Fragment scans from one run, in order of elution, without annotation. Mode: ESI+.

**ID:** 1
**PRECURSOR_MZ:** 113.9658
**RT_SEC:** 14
90.9504=95%,
92.9547=6%,
93.0419=6%,
95.0132=7%,
100.9458=18%,
107.9616=5%,
108.9603=100%,
113.9667=14%
//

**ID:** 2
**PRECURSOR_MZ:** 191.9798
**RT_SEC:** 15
84.9613=14%,
85.0288=9%,
105.0761=9%,
105.9640=48%,
107.9623=17%,
109.9938=8%,
122.9774=11%,
123.9652=100%,
146.9849=8%,
154.9645=17%
//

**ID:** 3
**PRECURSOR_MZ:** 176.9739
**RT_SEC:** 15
86.0042=20%,
89.9404=26%,
90.9501=100%,
91.0567=19%,
91.9512=19%,
108.9622=75%,
113.9639=26%,
125.9628=30%,
135.9476=47%,
146.9565=21%
//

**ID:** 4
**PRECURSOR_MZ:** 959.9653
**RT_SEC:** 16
109.0797=9%,
135.0285=8%,
333.8586=7%,
456.9663=7%,
507.7780=9%,
542.7012=12%,
650.0450=7%,
662.7221=9%,
957.9865=26%,
959.9682=100%
//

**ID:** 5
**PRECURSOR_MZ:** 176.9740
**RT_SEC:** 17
89.9449=28%,
90.9513=100%,
91.0571=36%,
95.0117=41%,
119.0527=31%,
125.0039=31%,
125.9621=44%,
128.9516=48%,
131.9759=36%,
132.9638=24%
//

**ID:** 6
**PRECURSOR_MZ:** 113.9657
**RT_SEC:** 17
86.0619=8%,
90.9498=100%,
100.9476=13%,
101.9658=7%,
108.9611=73%
//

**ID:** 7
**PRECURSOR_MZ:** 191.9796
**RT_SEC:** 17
90.9528=35%,
105.0725=30%,
105.9614=15%,
107.0519=39%,
122.9718=24%,
123.9664=100%,
133.0660=28%,
134.9725=17%,
135.0436=46%,
136.9548=18%
//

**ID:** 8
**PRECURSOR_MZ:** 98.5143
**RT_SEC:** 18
78.0006=11%,
87.0080=85%,
90.9495=31%,
93.0098=21%,
96.0121=100%
//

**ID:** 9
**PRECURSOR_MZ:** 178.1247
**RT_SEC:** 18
90.9488=3%,
91.0565=100%,
92.0598=11%,
108.9613=3%,
119.0510=39%,
133.0758=2%,
146.9622=2%,
148.0882=4%,
178.1234=25%
//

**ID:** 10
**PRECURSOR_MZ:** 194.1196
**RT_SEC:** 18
79.0569=5%,
95.0508=3%,
105.0461=4%,
107.0510=62%,
107.9629=3%,
108.0553=4%,
135.0459=100%,
136.0470=3%,
188.9220=3%,
194.1187=27%
//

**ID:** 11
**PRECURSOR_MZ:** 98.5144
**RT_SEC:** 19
84.0051=8%,
85.0041=7%,
86.0085=7%,
87.0070=39%,
87.0953=3%,
90.9501=45%,
93.0116=8%,
95.0154=8%,
95.9776=4%,
96.0114=100%
//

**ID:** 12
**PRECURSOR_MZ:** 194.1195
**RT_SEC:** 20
87.0465=5%,
88.0511=4%,
107.0516=64%,
107.9622=7%,
109.9583=6%,
118.9591=4%,
123.0578=4%,
135.0464=100%,
153.0579=4%,
194.1199=26%
//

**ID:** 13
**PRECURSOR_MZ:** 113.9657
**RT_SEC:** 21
89.9588=2%,
90.9497=100%,
100.0110=2%,
100.9452=12%,
108.9597=56%
//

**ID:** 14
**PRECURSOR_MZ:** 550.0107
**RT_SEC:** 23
90.9489=63%,
108.9586=35%,
115.9613=85%,
133.9729=100%,
151.9807=34%,
245.9425=27%,
247.9341=77%,
299.9250=33%,
453.9489=22%,
526.9911=43%
//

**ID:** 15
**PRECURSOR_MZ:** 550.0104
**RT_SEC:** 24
95.0148=24%,
108.9596=29%,
115.9634=36%,
133.9723=100%,
151.9809=32%,
245.9371=21%,
247.9343=32%,
250.9154=23%,
454.9422=15%,
526.9967=21%
//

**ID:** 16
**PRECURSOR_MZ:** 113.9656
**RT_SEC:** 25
83.0627=2%,
89.9549=3%,
90.9492=100%,
91.9498=2%,
100.9454=20%,
108.9611=44%,
113.9643=6%
//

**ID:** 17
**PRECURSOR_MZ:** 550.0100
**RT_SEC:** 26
74.9337=16%,
90.9497=39%,
95.0109=16%,
115.9619=30%,
131.9770=26%,
133.9718=100%,
151.9840=38%,
247.9304=34%,
265.9456=18%,
319.9349=14%
//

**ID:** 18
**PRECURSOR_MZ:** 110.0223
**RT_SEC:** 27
74.9992=7%,
84.0048=18%,
87.0065=93%,
90.9501=22%,
93.0088=8%,
95.0153=16%,
96.0119=100%,
99.9491=13%,
105.0158=6%,
110.0215=6%
//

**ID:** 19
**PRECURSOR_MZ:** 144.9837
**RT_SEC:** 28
95.0073=13%,
97.0101=15%,
98.9724=7%,
102.8970=7%,
108.9586=9%,
118.0700=6%,
118.9659=7%,
120.9028=7%,
121.9678=100%,
122.0192=15%
//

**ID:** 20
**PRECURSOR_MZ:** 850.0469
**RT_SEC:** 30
182.9710=7%,
183.9606=8%,
245.9410=21%,
248.9153=9%,
299.9350=14%,
675.9788=24%,
693.9785=10%,
807.9987=100%,
808.9986=28%,
850.0467=9%
//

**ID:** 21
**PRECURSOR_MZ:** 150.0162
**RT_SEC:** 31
80.9948=30%,
90.9088=31%,
97.0064=16%,
99.0035=50%,
108.9178=20%,
120.0624=14%,
122.0205=100%,
126.9401=33%,
145.0110=18%,
150.0163=24%
//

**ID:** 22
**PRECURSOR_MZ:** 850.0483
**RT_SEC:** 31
245.9364=14%,
248.9134=10%,
299.9251=8%,
319.9326=8%,
359.9428=7%,
563.9732=9%,
675.9832=19%,
808.0015=100%,
809.0007=12%,
850.0546=11%
//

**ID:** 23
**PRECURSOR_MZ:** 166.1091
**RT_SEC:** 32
84.9617=100%,
87.0486=20%,
90.9478=7%,
102.9723=16%,
116.9700=18%,
120.9822=11%,
121.9702=7%,
124.0915=42%,
131.0217=7%,
134.9878=10%
//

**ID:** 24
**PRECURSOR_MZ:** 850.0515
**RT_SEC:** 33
175.9918=9%,
185.9518=8%,
245.9387=24%,
254.9677=9%,
319.9384=10%,
543.9667=8%,
675.9825=25%,
807.9987=100%,
809.0100=25%,
850.0464=15%
//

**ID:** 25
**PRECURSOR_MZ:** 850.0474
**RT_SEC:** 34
245.9393=21%,
247.9310=16%,
359.9507=8%,
391.9380=7%,
431.9468=16%,
451.9476=7%,
675.9837=19%,
693.9891=6%,
807.9987=100%,
808.9984=24%
//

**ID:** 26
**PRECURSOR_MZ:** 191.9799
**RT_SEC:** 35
74.9532=17%,
90.9510=24%,
107.0508=16%,
116.9649=33%,
118.9431=16%,
118.9626=21%,
123.9641=100%,
134.9773=19%,
135.0464=16%,
147.0905=17%
//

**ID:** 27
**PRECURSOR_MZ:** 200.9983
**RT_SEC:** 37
90.9498=100%,
107.9528=60%,
108.9595=55%,
128.9522=40%,
131.9744=21%,
135.9452=22%,
146.9620=37%,
158.9763=23%,
176.9813=21%,
177.9625=33%
//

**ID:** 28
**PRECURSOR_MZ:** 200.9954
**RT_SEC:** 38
90.9496=100%,
107.9518=35%,
108.9608=42%,
114.9727=24%,
125.9617=23%,
128.9520=35%,
135.9464=37%,
146.9624=47%,
153.9568=21%,
158.9659=21%
//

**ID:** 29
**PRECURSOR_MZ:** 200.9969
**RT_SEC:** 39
89.9413=35%,
90.9496=100%,
108.9613=49%,
114.9764=31%,
125.9626=70%,
128.9536=48%,
131.9787=28%,
132.9593=27%,
146.9659=49%,
153.9589=33%
//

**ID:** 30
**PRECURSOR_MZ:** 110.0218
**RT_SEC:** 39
84.0042=6%,
87.0078=100%,
90.9467=11%,
95.0151=11%,
96.0122=78%,
97.0094=4%,
99.9506=26%,
100.9446=7%,
103.9966=7%,
105.0157=19%
//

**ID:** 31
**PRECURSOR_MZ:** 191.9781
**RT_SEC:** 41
87.0452=24%,
105.9411=19%,
105.9646=32%,
108.9597=24%,
116.9653=48%,
123.9659=100%,
136.9572=22%,
147.0533=24%,
149.9526=19%,
162.9726=18%
//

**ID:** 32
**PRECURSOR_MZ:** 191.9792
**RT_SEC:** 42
80.0648=8%,
97.0104=15%,
98.9568=9%,
105.9706=13%,
118.0779=9%,
122.9712=10%,
123.9667=100%,
146.9842=14%,
150.9376=17%,
151.9759=9%
//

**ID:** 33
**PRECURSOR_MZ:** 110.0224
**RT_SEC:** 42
84.0047=12%,
87.0070=70%,
90.9480=12%,
92.9022=8%,
95.0117=7%,
96.0112=100%,
97.0134=8%,
99.9487=11%,
105.0165=10%
//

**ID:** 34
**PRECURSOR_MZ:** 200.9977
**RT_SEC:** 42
90.9499=100%,
108.9595=34%,
114.9731=36%,
115.9731=15%,
131.9754=17%,
135.9449=16%,
146.9629=29%,
150.9746=17%,
153.9547=22%,
158.9626=40%
//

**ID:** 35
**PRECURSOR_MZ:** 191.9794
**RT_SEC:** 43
79.0240=13%,
90.9048=14%,
90.9502=16%,
95.0189=22%,
105.9632=22%,
116.9671=34%,
122.9717=19%,
123.9671=100%,
134.9738=19%,
168.9657=12%
//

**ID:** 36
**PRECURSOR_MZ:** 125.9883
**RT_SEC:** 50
79.0002=13%,
79.0587=10%,
84.9614=100%,
85.9453=11%,
102.9712=25%,
120.9819=16%
//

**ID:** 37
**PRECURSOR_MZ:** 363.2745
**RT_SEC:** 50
137.0117=17%,
153.0051=27%,
154.0068=13%,
155.0207=35%,
156.0188=13%,
157.0002=20%,
171.0153=100%,
171.1363=13%,
204.0890=21%,
237.0580=12%
//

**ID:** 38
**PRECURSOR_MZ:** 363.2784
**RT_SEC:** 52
75.0282=17%,
84.9601=22%,
89.0522=18%,
154.9856=21%,
155.0186=22%,
156.0220=41%,
157.0147=42%,
171.0159=100%,
229.0013=18%,
269.1640=19%
//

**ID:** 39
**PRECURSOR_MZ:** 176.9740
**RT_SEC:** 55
86.0068=20%,
89.9433=30%,
90.9490=100%,
91.0557=20%,
95.0112=32%,
97.0099=34%,
107.9522=25%,
108.9608=28%,
125.0070=27%,
153.9571=25%
//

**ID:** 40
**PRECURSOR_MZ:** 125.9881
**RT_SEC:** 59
81.0714=3%,
84.9612=100%,
91.8985=3%,
102.9707=10%,
120.9809=7%
//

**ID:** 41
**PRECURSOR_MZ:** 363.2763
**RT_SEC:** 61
93.0441=14%,
127.8919=17%,
153.0069=20%,
155.0217=14%,
157.0020=31%,
171.0153=100%,
172.0160=13%,
173.0152=14%,
184.9865=15%,
243.1073=14%
//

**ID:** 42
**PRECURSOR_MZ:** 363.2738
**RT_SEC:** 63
121.0133=23%,
153.0028=62%,
155.0218=39%,
156.0275=15%,
157.0023=34%,
159.0140=21%,
171.0154=100%,
173.0117=20%,
253.9438=14%,
338.9257=21%
//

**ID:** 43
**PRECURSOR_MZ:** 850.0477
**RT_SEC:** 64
175.9874=9%,
245.9363=15%,
248.9184=10%,
299.9254=13%,
319.9377=13%,
320.9190=8%,
563.9663=18%,
675.9771=17%,
807.9998=100%,
808.9970=14%
//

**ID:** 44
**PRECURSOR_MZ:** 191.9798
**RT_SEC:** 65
77.0676=15%,
82.9504=16%,
90.9519=41%,
105.9649=45%,
107.0538=16%,
114.9870=16%,
116.9679=52%,
121.9634=22%,
122.9737=26%,
123.9656=100%
//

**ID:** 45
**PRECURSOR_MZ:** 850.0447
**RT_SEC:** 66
175.9902=15%,
236.9665=8%,
245.9378=18%,
248.9147=10%,
319.9285=16%,
451.9449=10%,
563.9694=16%,
675.9758=22%,
807.9984=100%,
809.0038=16%
//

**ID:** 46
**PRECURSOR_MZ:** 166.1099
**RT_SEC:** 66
84.9625=100%,
87.0498=8%,
94.0741=8%,
102.9717=43%,
116.9567=9%,
120.9824=21%,
124.0925=8%,
138.1030=10%,
138.9933=15%,
148.1127=8%
//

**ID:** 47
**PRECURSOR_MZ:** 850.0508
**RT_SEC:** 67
175.9884=15%,
245.9419=19%,
254.9743=7%,
263.9566=8%,
543.9659=10%,
563.9670=10%,
655.9780=8%,
675.9876=8%,
808.0007=100%,
808.9982=16%
//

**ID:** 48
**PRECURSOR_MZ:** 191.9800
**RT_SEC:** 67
84.9611=29%,
105.9646=42%,
107.9613=24%,
116.9680=23%,
116.9871=18%,
123.9653=100%,
135.0433=22%,
138.9977=22%,
144.9516=20%,
152.9320=17%
//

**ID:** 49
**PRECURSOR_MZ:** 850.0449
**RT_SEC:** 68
175.9922=5%,
245.9381=21%,
299.9300=10%,
319.9341=7%,
543.9633=6%,
563.9731=12%,
675.9858=15%,
694.0003=8%,
808.0010=100%,
809.0159=10%
//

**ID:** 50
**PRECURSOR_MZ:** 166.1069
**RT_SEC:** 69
83.0607=6%,
84.9621=100%,
85.0307=11%,
99.0034=12%,
102.9730=37%,
116.9644=8%,
124.0865=22%,
125.0739=11%,
136.9560=7%,
157.0116=8%
//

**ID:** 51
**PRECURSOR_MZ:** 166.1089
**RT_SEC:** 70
84.9619=100%,
87.0474=12%,
89.9647=12%,
102.9729=43%,
118.9413=9%,
120.9769=7%,
124.0892=20%
//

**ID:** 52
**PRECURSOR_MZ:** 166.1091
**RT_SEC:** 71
82.9524=13%,
84.9620=100%,
87.0451=13%,
90.9488=12%,
95.0125=30%,
102.9720=72%,
115.9729=12%,
124.0888=40%,
126.0765=25%,
138.9938=27%
//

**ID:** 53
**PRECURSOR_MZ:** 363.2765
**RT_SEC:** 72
123.9697=14%,
126.9593=12%,
136.0679=17%,
137.0130=22%,
139.0195=16%,
155.0218=37%,
156.0215=13%,
171.0153=100%,
173.0208=18%,
191.0283=14%
//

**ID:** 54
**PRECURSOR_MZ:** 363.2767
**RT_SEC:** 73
84.9602=30%,
104.0500=16%,
137.0101=16%,
153.0033=23%,
155.0184=33%,
171.0129=100%,
172.0192=16%,
215.1861=19%,
226.8947=16%,
267.1513=19%
//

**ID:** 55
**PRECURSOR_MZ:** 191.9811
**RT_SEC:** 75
105.9660=25%,
107.9629=13%,
116.9654=14%,
118.9450=17%,
121.9687=22%,
123.9673=100%,
143.0690=17%,
149.9611=17%,
151.9535=21%,
162.9589=15%
//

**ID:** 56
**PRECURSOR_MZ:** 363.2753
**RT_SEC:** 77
121.0152=20%,
137.0106=22%,
153.0003=15%,
155.0219=66%,
156.0224=19%,
156.9999=20%,
171.0158=100%,
172.0148=15%,
173.0137=15%,
323.3757=14%
//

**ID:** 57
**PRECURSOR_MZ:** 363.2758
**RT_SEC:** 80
121.0151=12%,
137.0119=18%,
153.0042=21%,
155.0245=14%,
157.0008=25%,
171.0161=100%,
172.0147=13%,
199.0626=19%,
244.8608=14%,
283.2685=13%
//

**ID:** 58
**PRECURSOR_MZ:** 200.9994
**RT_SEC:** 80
90.9507=100%,
107.9541=17%,
108.9574=60%,
114.9749=32%,
125.9612=27%,
128.9524=36%,
131.9760=24%,
146.9610=31%,
153.9564=28%,
176.9805=25%
//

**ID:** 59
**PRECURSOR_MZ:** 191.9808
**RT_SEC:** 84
107.9625=37%,
117.9616=16%,
118.9468=39%,
123.9652=100%,
139.9854=18%,
144.9467=33%,
162.9692=15%,
164.9688=17%,
164.9835=21%,
165.0324=16%
//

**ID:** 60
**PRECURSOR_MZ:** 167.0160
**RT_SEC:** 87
84.9615=100%,
95.0278=21%,
97.0101=23%,
102.9735=65%,
116.9675=15%,
120.9825=71%,
121.9674=21%,
124.0912=18%,
138.9949=25%,
149.0712=14%
//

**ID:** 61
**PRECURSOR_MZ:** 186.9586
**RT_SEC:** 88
90.9506=81%,
108.9585=26%,
113.9653=37%,
118.9456=100%,
118.9734=40%,
125.9609=25%,
131.9755=74%,
135.9423=25%,
136.9543=80%,
154.9659=43%
//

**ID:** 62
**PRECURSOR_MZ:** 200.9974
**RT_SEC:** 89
90.9504=100%,
107.9536=20%,
114.9744=25%,
116.9761=15%,
126.9700=18%,
128.9549=18%,
133.9733=16%,
135.9462=26%,
150.9796=16%,
153.9585=24%
//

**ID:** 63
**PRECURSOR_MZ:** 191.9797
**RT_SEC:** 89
74.9544=11%,
81.0372=8%,
87.0487=12%,
97.0075=9%,
105.9649=10%,
115.9662=11%,
123.9669=100%,
133.0666=9%,
139.0001=10%,
147.9001=10%
//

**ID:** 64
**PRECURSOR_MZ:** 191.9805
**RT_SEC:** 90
105.9630=44%,
107.0524=12%,
107.9602=13%,
116.9668=19%,
123.9672=100%,
134.9761=13%,
144.9483=13%,
164.9829=16%,
182.9782=14%,
189.9464=13%
//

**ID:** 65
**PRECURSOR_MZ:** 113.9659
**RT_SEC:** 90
90.9498=100%,
91.0596=18%,
100.9435=16%,
107.9605=11%,
108.9595=54%
//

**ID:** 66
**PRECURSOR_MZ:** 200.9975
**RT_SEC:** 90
89.9433=28%,
90.9506=100%,
108.9589=15%,
125.9621=23%,
128.9529=31%,
137.0286=13%,
146.9639=58%,
149.9940=16%,
153.9614=15%,
168.9299=14%
//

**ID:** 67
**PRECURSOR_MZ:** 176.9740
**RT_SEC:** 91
79.0026=33%,
86.0063=34%,
90.9503=85%,
91.0580=59%,
95.0117=57%,
97.0089=100%,
107.9531=24%,
125.9624=37%,
150.9734=24%,
153.9591=24%
//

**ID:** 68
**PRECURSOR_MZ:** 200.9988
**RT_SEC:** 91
89.9415=32%,
90.9504=100%,
107.9547=17%,
108.9602=30%,
114.9741=15%,
128.9523=27%,
132.9621=17%,
135.9495=16%,
146.9617=25%,
153.9615=29%
//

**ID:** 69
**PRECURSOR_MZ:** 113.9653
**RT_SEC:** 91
83.0505=9%,
83.0583=9%,
90.9498=100%,
100.9441=8%,
108.9616=19%,
108.9852=7%
//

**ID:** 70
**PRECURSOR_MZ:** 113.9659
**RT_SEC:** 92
83.0641=6%,
90.9509=100%,
99.0131=14%,
100.9437=10%,
108.0156=10%,
108.9597=20%,
113.9676=27%
//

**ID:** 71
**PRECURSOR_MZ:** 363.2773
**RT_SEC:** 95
121.0154=18%,
137.0092=40%,
152.0620=15%,
153.0115=24%,
155.0207=71%,
156.9997=17%,
171.0139=100%,
172.0159=14%,
202.9399=16%,
214.9628=15%
//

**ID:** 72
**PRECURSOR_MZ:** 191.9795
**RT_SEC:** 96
91.9046=13%,
98.9593=15%,
100.9927=11%,
105.9665=22%,
118.9471=19%,
123.9660=100%,
136.9529=21%,
144.9486=20%,
146.9813=16%,
174.0112=14%
//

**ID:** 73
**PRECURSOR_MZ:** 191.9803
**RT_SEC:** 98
90.9488=30%,
107.9590=32%,
108.9584=42%,
116.9682=37%,
121.0074=18%,
123.9683=100%,
133.9637=39%,
135.0434=53%,
146.9486=20%,
151.9518=18%
//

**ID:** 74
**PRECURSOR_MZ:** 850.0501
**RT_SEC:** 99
183.9566=8%,
243.9512=7%,
245.9359=34%,
255.9899=8%,
266.9296=8%,
317.9406=9%,
431.9442=8%,
675.9825=10%,
808.0021=100%,
809.0016=19%
//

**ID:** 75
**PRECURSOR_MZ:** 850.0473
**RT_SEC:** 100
245.9387=14%,
359.9478=5%,
411.9377=5%,
431.9463=7%,
583.9730=5%,
655.9882=6%,
675.9747=11%,
807.9996=100%,
809.0082=11%,
850.0529=6%
//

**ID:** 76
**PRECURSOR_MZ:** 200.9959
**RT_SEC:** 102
90.9488=100%,
107.9517=31%,
108.9609=86%,
114.9720=34%,
125.9600=20%,
126.9682=21%,
128.9510=31%,
131.9769=20%,
146.9605=23%,
176.9822=23%
//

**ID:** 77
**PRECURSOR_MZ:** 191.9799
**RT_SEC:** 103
90.9510=14%,
105.9640=33%,
107.0525=23%,
107.9668=16%,
116.9676=13%,
118.9427=15%,
121.9662=14%,
123.9657=100%,
135.0465=14%,
164.9815=17%
//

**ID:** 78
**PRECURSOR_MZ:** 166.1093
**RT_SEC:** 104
81.0359=6%,
84.9620=100%,
100.9761=12%,
102.9733=17%,
105.9665=8%,
108.9495=11%,
119.9522=9%,
120.9879=9%,
124.0919=28%,
136.9521=9%
//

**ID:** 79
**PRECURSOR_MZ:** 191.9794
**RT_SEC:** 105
79.0251=13%,
90.9523=11%,
105.9668=24%,
107.9331=12%,
107.9614=20%,
117.9481=13%,
117.9694=13%,
123.9668=100%,
124.9718=11%,
149.9844=14%
//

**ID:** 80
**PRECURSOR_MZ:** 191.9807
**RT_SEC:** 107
78.9978=15%,
90.9494=19%,
105.9654=31%,
107.0499=14%,
107.9502=15%,
108.9595=23%,
122.9720=23%,
123.9657=100%,
126.9733=16%,
167.9755=16%
//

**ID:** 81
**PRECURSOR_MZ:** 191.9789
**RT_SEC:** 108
87.0445=25%,
100.9521=15%,
121.9727=18%,
123.9670=100%,
126.9552=13%,
135.0499=22%,
137.0439=13%,
146.0661=17%,
164.9544=15%,
186.9308=22%
//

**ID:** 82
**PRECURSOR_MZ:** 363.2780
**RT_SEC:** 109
75.0259=16%,
137.0087=18%,
149.0158=12%,
155.0208=21%,
171.0165=100%,
172.0125=19%,
173.0110=23%,
246.0312=12%,
249.1208=12%,
251.1600=19%
//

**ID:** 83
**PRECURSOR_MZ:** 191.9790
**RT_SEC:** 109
90.9082=17%,
91.0552=23%,
98.9437=12%,
105.9610=28%,
116.9738=23%,
123.9667=100%,
126.9659=13%,
135.0456=31%,
136.9487=14%,
172.9778=12%
//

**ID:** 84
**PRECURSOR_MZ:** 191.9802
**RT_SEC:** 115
92.0703=11%,
92.9027=12%,
97.0089=12%,
100.9501=16%,
105.9648=46%,
116.9638=19%,
121.9676=11%,
123.9666=100%,
134.9753=11%,
135.0462=15%
//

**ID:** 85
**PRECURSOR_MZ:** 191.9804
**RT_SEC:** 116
79.0230=13%,
89.0419=14%,
97.0522=14%,
105.9583=12%,
107.0521=31%,
107.9623=37%,
123.9656=100%,
134.9731=54%,
135.0471=41%,
181.0393=14%
//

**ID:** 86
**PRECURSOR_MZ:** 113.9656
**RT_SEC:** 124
81.0011=12%,
90.9508=100%,
91.0617=16%,
99.0100=18%,
100.9462=12%,
108.9603=18%,
113.9657=12%
//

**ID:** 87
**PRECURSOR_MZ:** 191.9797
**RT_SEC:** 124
74.9784=12%,
80.9341=13%,
90.9498=14%,
107.9626=26%,
121.0112=16%,
123.9661=100%,
133.9601=21%,
135.0439=19%,
141.9723=15%,
145.1043=22%
//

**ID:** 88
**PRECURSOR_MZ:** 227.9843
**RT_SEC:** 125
90.9495=35%,
113.9683=38%,
131.9773=35%,
135.9723=16%,
136.9571=100%,
146.9674=18%,
153.9584=26%,
159.9684=18%,
163.9424=23%,
181.9543=49%
//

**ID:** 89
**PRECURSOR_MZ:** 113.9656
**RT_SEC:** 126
90.9485=100%,
91.0576=10%,
100.9302=11%,
100.9451=10%,
107.9618=9%,
108.9414=8%,
108.9812=16%,
109.0065=11%
//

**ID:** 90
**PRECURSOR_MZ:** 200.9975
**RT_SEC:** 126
90.9499=71%,
100.9458=24%,
107.9515=25%,
108.9609=100%,
117.9308=29%,
126.9700=33%,
131.9760=38%,
146.9626=35%,
153.9642=31%,
176.9771=26%
//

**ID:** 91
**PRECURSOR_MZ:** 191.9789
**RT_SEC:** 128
90.9492=23%,
107.0501=36%,
116.9682=34%,
118.9424=21%,
123.9666=100%,
133.9613=27%,
146.9794=27%,
157.0051=15%,
158.0438=15%,
169.9681=16%
//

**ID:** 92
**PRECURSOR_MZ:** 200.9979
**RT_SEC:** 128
90.9500=100%,
107.9533=24%,
108.9587=56%,
113.9664=31%,
125.9667=40%,
128.9521=54%,
131.9767=30%,
132.9613=41%,
146.9632=90%,
176.9788=40%
//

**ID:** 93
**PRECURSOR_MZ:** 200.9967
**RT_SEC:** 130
90.9492=100%,
99.9172=12%,
108.9610=27%,
114.9735=13%,
116.9525=13%,
125.9604=29%,
135.9460=37%,
146.9650=39%,
150.0015=13%,
153.9582=17%
//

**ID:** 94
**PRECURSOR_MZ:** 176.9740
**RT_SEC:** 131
84.9631=11%,
90.9490=41%,
91.0558=100%,
97.0082=12%,
104.0190=23%,
123.9478=13%,
126.9712=16%,
132.0023=11%,
132.9720=11%,
153.9624=24%
//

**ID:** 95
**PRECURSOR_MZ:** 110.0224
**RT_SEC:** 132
87.0056=17%,
90.9510=9%,
96.0108=100%,
97.0108=8%,
99.0068=7%,
100.9505=6%,
105.0172=18%
//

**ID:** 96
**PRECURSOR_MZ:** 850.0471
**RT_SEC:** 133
175.9887=12%,
245.9377=23%,
266.9331=10%,
319.9380=9%,
359.9392=9%,
543.9799=14%,
563.9728=10%,
675.9718=10%,
807.9986=100%,
809.0007=20%
//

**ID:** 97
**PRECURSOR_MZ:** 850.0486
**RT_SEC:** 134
175.9945=7%,
185.9514=9%,
245.9381=21%,
319.9353=11%,
339.9399=8%,
359.9486=17%,
563.9784=10%,
675.9877=11%,
807.9992=100%,
809.0068=20%
//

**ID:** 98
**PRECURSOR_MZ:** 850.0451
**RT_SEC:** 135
92.0302=8%,
245.9340=13%,
254.9711=18%,
319.9364=12%,
359.9442=12%,
451.9511=11%,
675.9789=20%,
807.9963=100%,
809.0056=28%,
850.0473=8%
//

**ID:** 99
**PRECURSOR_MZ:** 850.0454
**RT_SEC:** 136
175.9886=15%,
234.9689=11%,
243.9410=9%,
245.9397=22%,
254.9731=9%,
299.9239=12%,
543.9701=13%,
675.9819=19%,
808.0023=100%,
809.0072=16%
//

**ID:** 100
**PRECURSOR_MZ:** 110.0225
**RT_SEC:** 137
84.0059=12%,
86.0108=8%,
87.0066=73%,
90.9104=9%,
93.0097=25%,
96.0143=100%,
99.9464=4%,
105.0014=9%,
105.0163=10%
//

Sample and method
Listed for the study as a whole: Mus musculus, Trypanosoma cruzi
Mass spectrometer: maXis
Data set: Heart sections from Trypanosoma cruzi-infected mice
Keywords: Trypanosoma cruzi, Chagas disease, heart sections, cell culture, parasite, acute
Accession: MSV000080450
